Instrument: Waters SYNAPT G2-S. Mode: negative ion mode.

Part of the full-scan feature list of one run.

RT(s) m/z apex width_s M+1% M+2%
567 196.984 1.9e2 19 - -
567 199.851 1.8e2 18 - -
567 217.854 1.7e2 22 - -
568 458.867 2.4e2 11 - -
568 378.273 2.4e2 29 - -
570 374.906 2.6e2 12 - -
571 553.242 2.3e2 28 - -
571 536.879 2.3e2 17 - -
571 494.819 2.1e2 11 - -
571 308.915 1.7e2 8 - -
573 233.155 2.5e2 12 - -
574 322.892 2.4e2 41 - -
574 244.975 2.1e2 6 - -
574 134.047 2.0e2 18 - -
575 138.020 2.4e2 13 - -
575 292.986 2.3e2 25 - -
575 434.188 2.3e2 33 - -
575 492.354 2.2e2 14 - -
575 280.908 1.9e2 11 - -
575 284.267 1.4e2 14 - -
576 432.153 2.3e2 10 - -
576 374.818 1.8e2 12 - -
577 101.942 1.8e2 11 - -
577 204.123 1.5e2 12 - -
578 100.926 2.1e2 12 - -
579 119.947 2.1e2 20 - -
579 196.986 1.9e2 11 - -
579 367.246 1.5e2 9 - -
582 667.510 2.2e2 6 - -
582 186.114 1.9e2 5 - -
584 146.983 2.4e2 19 - -
584 449.310 2.3e2 26 - -
585 353.199 2.4e2 11 - -
585 552.851 2.3e2 17 - -
585 373.165 1.4e2 6 - -
586 263.131 2.6e2 21 - -
586 250.145 2.2e2 8 - -
587 333.261 2.0e2 22 - -
587 256.234 1.9e2 8 - -
588 293.176 2.2e2 10 - -
588 492.359 2.0e2 25 - -
588 353.161 1.9e2 11 - -
588 425.256 1.8e2 10 - -
588 723.567 1.6e2 16 - -
591 174.001 2.4e2 23 - -
591 390.880 1.8e2 15 - -
592 104.954 2.2e2 53 - -
592 468.893 2.1e2 23 - -
592 173.083 1.5e2 13 - -
595 170.945 1.7e2 9 - -
596 290.857 2.6e2 16 - -
596 306.824 2.4e2 13 - -
596 233.154 1.6e2 10 - -
597 348.891 2.3e2 8 - -
598 341.002 2.3e2 39 - -
598 186.113 1.9e2 10 - -
599 317.139 2.8e2 7 - -
599 380.271 2.6e2 13 - -
599 449.315 2.0e2 5 - -
600 416.881 2.9e2 22 - -
600 351.182 2.7e2 24 - -
600 174.887 2.2e2 4 - -
600 569.362 1.7e2 9 - -
600 627.405 1.5e2 8 - -
602 426.831 2.2e2 23 - -
602 134.048 1.6e2 12 - -
603 184.916 2.6e2 65 - -
603 264.856 1.9e2 8 - -
603 397.331 1.9e2 5 - -
604 348.895 2.5e2 53 - -
604 213.013 1.8e2 10 - -
604 452.920 1.6e2 9 - -
604 449.311 1.6e2 8 - -
604 125.098 1.3e2 10 - -
606 379.216 3.0e2 19 - -
606 374.819 2.0e2 9 - -
606 692.538 1.5e2 7 - -
608 695.540 1.5e2 11 - -
609 233.972 2.1e2 28 - -
609 434.192 2.0e2 10 - -
610 380.269 2.8e2 28 - -
610 453.391 1.4e2 13 - -
611 182.951 2.4e2 9 - -
611 269.248 2.4e2 12 - -
612 296.794 2.5e2 20 - -
612 244.977 2.1e2 7 - -
613 325.102 2.4e2 18 - -
613 434.187 2.3e2 15 - -
613 723.571 1.2e2 7 - -
614 214.859 2.7e2 21 - -
614 365.234 2.1e2 9 - -
615 485.345 2.5e2 10 - -
615 290.859 2.4e2 6 - -
615 166.955 2.4e2 22 - -
615 119.947 2.4e2 48 - -
615 400.906 2.1e2 8 - -
617 195.906 2.0e2 19 - -
617 173.084 1.5e2 9 - -
618 449.032 2.9e2 13 - -
618 174.002 2.6e2 23 - -
618 510.790 1.3e2 18 - -
619 277.148 2.9e2 8 - -
619 339.079 1.7e2 10 - -
620 186.113 2.7e2 13 - -
621 379.212 2.8e2 13 - -
621 235.100 2.0e2 19 - -
621 492.361 2.0e2 20 - -
621 390.786 1.7e2 5 - -
621 373.165 1.5e2 14 - -
624 132.900 2.2e2 25 - -
624 498.928 2.0e2 22 - -
625 442.805 1.9e2 11 - -
626 426.832 2.0e2 10 - -
626 322.892 1.6e2 6 - -
628 709.555 2.4e2 20 - -
629 338.759 2.9e2 66 - -
629 218.853 1.8e2 9 - -
630 377.270 1.4e2 9 - -
631 184.916 2.7e2 27 - -
631 141.924 2.1e2 26 - -
631 300.813 2.1e2 37 - -
632 142.930 2.4e2 23 - -
632 223.841 2.0e2 22 - -
633 121.030 2.2e2 17 - -
633 692.535 1.9e2 6 - -
634 182.952 2.1e2 7 - -
634 228.854 1.7e2 12 - -
634 919.700 1.2e2 12 - -
635 397.075 2.7e2 9 - -
635 378.752 2.3e2 18 - -
635 322.798 2.1e2 19 - -
637 653.496 2.0e2 13 - -
639 378.163 2.7e2 8 - -
639 145.931 2.4e2 18 - -
639 379.087 2.1e2 9 - -
640 365.233 1.9e2 9 - -
643 281.249 2.4e2 15 - -
643 255.236 2.4e2 11 - -
643 666.058 2.3e2 7 - -
643 484.867 1.5e2 23 - -
644 322.893 2.6e2 14 - -
644 373.164 1.8e2 6 - -
644 119.947 1.5e2 16 - -
645 306.827 2.8e2 8 - -
645 290.858 2.6e2 41 - -
645 709.555 2.5e2 33 - -
645 805.614 2.0e2 25 81 -
645 300.814 1.8e2 9 - -
645 384.933 1.7e2 11 - -
645 174.003 1.7e2 13 - -
645 836.611 1.4e2 8 - -
646 411.159 1.8e2 8 - -
647 129.929 2.1e2 12 - -
647 196.984 2.0e2 30 - -
647 236.840 2.0e2 15 - -
648 195.906 1.9e2 16 - -
650 306.919 2.7e2 31 - -
650 218.852 2.7e2 17 - -
650 681.527 2.4e2 17 - -
650 453.392 1.5e2 9 - -
651 328.809 2.7e2 27 - -
651 422.189 2.7e2 9 - -
651 125.097 1.4e2 10 - -
652 321.206 2.3e2 9 - -
652 763.571 2.2e2 18 - -
652 297.242 2.2e2 27 - -
653 495.440 2.0e2 13 - -
653 479.076 2.0e2 17 - -
653 307.823 1.5e2 19 - -
654 653.455 1.8e2 7 - -
655 132.900 1.4e2 22 - -
656 477.067 2.3e2 5 - -
656 186.112 2.2e2 21 - -
657 509.234 2.8e2 16 - -
657 513.105 2.0e2 6 - -
657 429.152 1.9e2 11 - -
657 467.277 1.8e2 8 - -
657 710.559 1.7e2 15 - -
657 396.144 1.6e2 10 - -
658 314.165 2.8e2 8 - -
658 451.084 2.7e2 9 - -
658 399.216 2.4e2 13 - -
659 225.052 2.7e2 19 - -
661 327.179 2.2e2 21 - -
661 201.903 1.9e2 11 - -
662 383.314 2.4e2 8 - -
662 553.266 2.3e2 9 - -
662 411.384 1.5e2 10 - -
663 206.898 2.8e2 10 - -
663 312.837 2.3e2 12 - -
663 296.793 2.2e2 4 - -
663 374.817 2.1e2 11 - -
664 236.961 1.8e2 20 - -
664 465.300 1.8e2 23 - -
664 341.141 1.8e2 9 - -
665 267.142 2.8e2 20 - -
666 397.331 2.5e2 4 - -
666 328.811 2.2e2 7 - -
667 322.890 2.3e2 16 - -
667 125.928 2.0e2 10 - -
